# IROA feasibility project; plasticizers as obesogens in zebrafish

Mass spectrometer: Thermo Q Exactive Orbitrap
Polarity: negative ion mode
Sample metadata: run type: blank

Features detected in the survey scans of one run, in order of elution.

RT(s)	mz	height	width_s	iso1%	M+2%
439	132.020	5.5e3	2	-	-
439	94.041	7.5e3	7	-	-
439	164.836	7.1e3	3	-	-
440	120.057	2.0e4	83	-	-
440	90.009	1.2e4	15	-	-
440	149.047	9.6e3	15	-	-
440	154.026	6.1e3	2	-	-
440	112.051	7.8e3	8	-	-
440	133.052	7.8e3	3	-	-
440	203.058	5.4e3	3	-	-
441	91.030	1.5e4	10	-	-
441	185.057	7.2e3	4	-	-
441	82.041	5.9e3	3	-	-
441	123.031	5.3e3	1	-	-
441	95.025	3.8e4	4	-	-
441	105.019	1.1e4	5	-	-
441	96.020	5.5e3	1	-	-
441	125.900	3.6e4	17	-	-
441	148.052	2.4e4	75	-	-
441	110.025	2.3e4	23	-	-
441	127.897	9.3e3	9	-	-
441	197.068	5.9e3	4	-	-
441	130.041	1.7e4	58	-	-
441	180.923	1.3e4	16	-	-
441	128.959	1.0e4	5	-	-
442	140.047	3.5e4	61	-	-
442	114.936	2.9e4	9	-	-
442	116.934	1.6e4	11	-	-
442	221.801	5.5e3	2	-	-
442	89.009	1.9e4	13	-	-
442	165.042	7.7e3	2	-	-
442	144.923	7.2e3	2	-	-
442	138.067	5.7e3	6	-	-
442	138.860	1.3e4	8	-	-
442	127.997	6.1e3	5	-	-
442	92.974	6.0e3	1	-	-
443	152.978	2.7e4	125	-	-
443	182.921	1.1e4	7	-	-
443	161.046	1.1e4	10	-	-
443	223.798	7.9e3	3	-	-
443	108.935	5.5e3	3	-	-
443	107.044	8.5e3	18	-	-
443	178.984	5.3e3	4	-	-
443	82.041	7.5e3	2	-	-
443	261.951	6.6e3	2	-	-
444	89.024	2.6e4	59	-	-
444	202.992	8.6e3	1	-	-
444	154.928	6.7e3	2	-	-
445	85.012	7.3e3	3	-	-
445	88.966	1.5e4	22	-	-
445	226.966	6.7e3	3	-	-
445	189.078	6.0e3	3	-	-
445	113.018	5.4e3	7	-	-
445	97.040	3.3e4	29	-	-
445	95.025	3.0e4	6	-	-
445	89.010	1.8e4	8	-	-
445	219.893	1.5e4	3	-	-
446	173.056	8.5e3	2	-	-
446	180.078	5.9e3	1	-	-
446	131.036	1.5e4	68	-	-
446	154.974	8.6e3	11	-	-
447	111.009	5.4e3	1	-	-
447	176.960	1.8e4	253	-	-
448	80.974	2.6e4	4	-	-
448	91.030	1.4e4	3	-	-
448	170.871	8.8e3	16	-	-
448	238.878	7.1e3	5	-	-
448	171.003	5.9e3	1	-	-
449	208.917	8.5e3	5	-	-
449	198.894	8.4e3	4	-	-
449	183.041	6.2e3	3	-	-
449	121.041	2.4e4	78	-	-
449	151.051	7.5e3	1	-	-
449	112.051	7.0e3	3	-	-
450	99.020	4.4e4	5	-	-
450	90.981	9.5e3	376	-	-
450	124.004	5.4e3	3	-	-
450	199.937	5.6e3	4	-	-
450	88.982	1.5e4	3	-	-
450	302.899	6.2e3	4	-	-
451	189.078	6.4e3	2	-	-
451	300.902	6.7e3	7	-	-
452	248.910	6.1e3	1	-	-
452	112.051	6.7e3	2	-	-
452	294.886	5.4e3	3	-	-
453	160.976	8.0e3	17	-	-
453	130.051	6.7e3	2	-	-
453	102.019	2.4e4	23	-	-
453	178.062	8.6e3	6	-	-
453	151.051	6.4e3	2	-	-
453	127.996	6.6e3	3	-	-
453	172.868	5.7e3	1	-	-
454	232.903	5.8e3	2	-	-
454	80.974	2.4e4	36	-	-
454	127.897	7.8e3	1	-	-
454	151.063	6.3e3	1	-	-
455	84.020	7.1e3	7	-	-
455	187.062	7.3e3	3	-	-
455	154.898	6.9e3	3	-	-
455	132.057	1.2e4	52	-	-
455	118.966	7.3e3	4	-	-
455	94.925	5.9e3	1	-	-
455	99.020	4.4e4	12	-	-
455	121.052	1.4e4	65	-	-
455	142.014	6.6e3	6	-	-
456	90.998	9.2e3	1	-	-
456	193.073	8.9e3	9	-	-
456	198.894	8.4e3	5	-	-
456	167.057	5.6e3	4	-	-
456	188.933	6.3e3	2	-	-
456	176.046	7.5e3	7	-	-
457	157.052	5.6e3	4	-	-
457	117.030	6.0e3	2	-	-
457	115.051	7.4e3	5	-	-
457	130.984	6.9e3	8	-	-
458	95.025	2.7e4	7	-	-
458	105.046	5.8e3	2	-	-
459	78.958	1.4e4	23	-	-
459	159.980	7.5e3	3	-	-
459	320.887	1.0e4	18	-	-
461	202.991	8.3e3	2	-	-
461	146.923	7.6e3	4	-	-
462	154.898	7.1e3	2	-	-
462	104.954	2.7e4	40	-	-
462	300.902	6.6e3	5	-	-
463	133.052	8.6e3	4	-	-
463	90.998	8.4e3	1	-	-
463	192.928	5.3e3	2	-	-
463	136.910	7.1e3	5	-	-
463	94.925	6.4e3	2	-	-
463	131.046	9.0e3	2	-	-
464	89.011	7.5e3	14	-	-
464	113.018	5.5e3	9	-	-
465	197.940	6.5e3	2	-	-
465	126.881	6.1e3	2	-	-
465	92.025	4.1e4	3	-	-
465	99.020	3.8e4	4	-	-
465	96.960	3.3e4	18	-	-
465	95.025	2.5e4	5	-	-
465	89.009	1.0e4	19	-	-
465	238.931	8.0e3	3	-	-
465	159.041	7.1e3	4	-	-
465	162.067	6.8e3	2	-	-
466	82.971	1.2e4	22	-	-
467	164.836	7.6e3	31	-	-
467	238.878	8.4e3	5	-	-
467	221.068	5.6e3	1	-	-
468	146.036	7.7e3	2	-	-
468	84.020	6.1e3	3	-	-
468	131.071	1.4e4	5	-	-
468	91.030	1.2e4	19	-	-
468	120.020	8.9e3	8	-	-
468	96.009	1.7e4	17	-	-
469	90.009	6.4e3	2	-	-
469	92.025	3.9e4	5	-	-
469	95.025	2.5e4	19	-	-
469	221.068	5.5e3	2	-	-
469	163.063	1.5e4	76	-	-
470	92.007	4.6e4	7	-	-
470	128.980	6.5e3	3	-	-
470	318.829	6.0e3	2	-	-
471	161.046	6.9e3	9	-	-
471	192.929	5.8e3	4	-	-
471	99.020	2.8e4	6	-	-
471	157.062	6.6e3	3	-	-
471	90.009	6.1e3	3	-	-
471	201.077	5.6e3	2	-	-
472	96.960	2.8e4	9	-	-
472	107.036	2.1e4	79	-	-
472	159.066	2.1e4	9	-	-
472	101.035	9.0e3	3	-	-
472	91.030	1.2e4	6	-	-
472	133.041	8.3e3	3	-	-
473	144.992	7.2e3	10	-	-
473	171.067	6.0e3	2	-	-
473	87.008	3.1e4	59	-	-
474	112.999	3.0e4	19	-	-
474	119.036	5.6e3	1	-	-
474	92.025	4.2e4	4	-	-
474	168.989	6.7e3	2	-	-
475	130.966	9.3e3	10	-	-
476	116.928	5.8e3	1	-	-
476	137.024	9.0e3	3	-	-
476	188.994	7.1e3	2	-	-
476	72.992	4.4e4	3	-	-
476	92.007	4.5e4	2	-	-
477	258.916	1.3e4	52	-	-
477	90.009	6.3e3	2	-	-
477	91.030	9.4e3	4	-	-
478	198.894	8.2e3	3	-	-
478	72.992	3.9e4	2	-	-
478	92.007	4.3e4	4	-	-
478	359.098	7.2e3	2	-	-
479	78.958	1.2e4	12	-	-
479	139.015	5.9e3	5	-	-
480	72.992	4.3e4	2	-	-
480	238.878	6.4e3	8	-	-
481	83.036	1.0e4	83	-	-
481	91.030	9.5e3	4	-	-
481	72.992	4.0e4	3	-	-
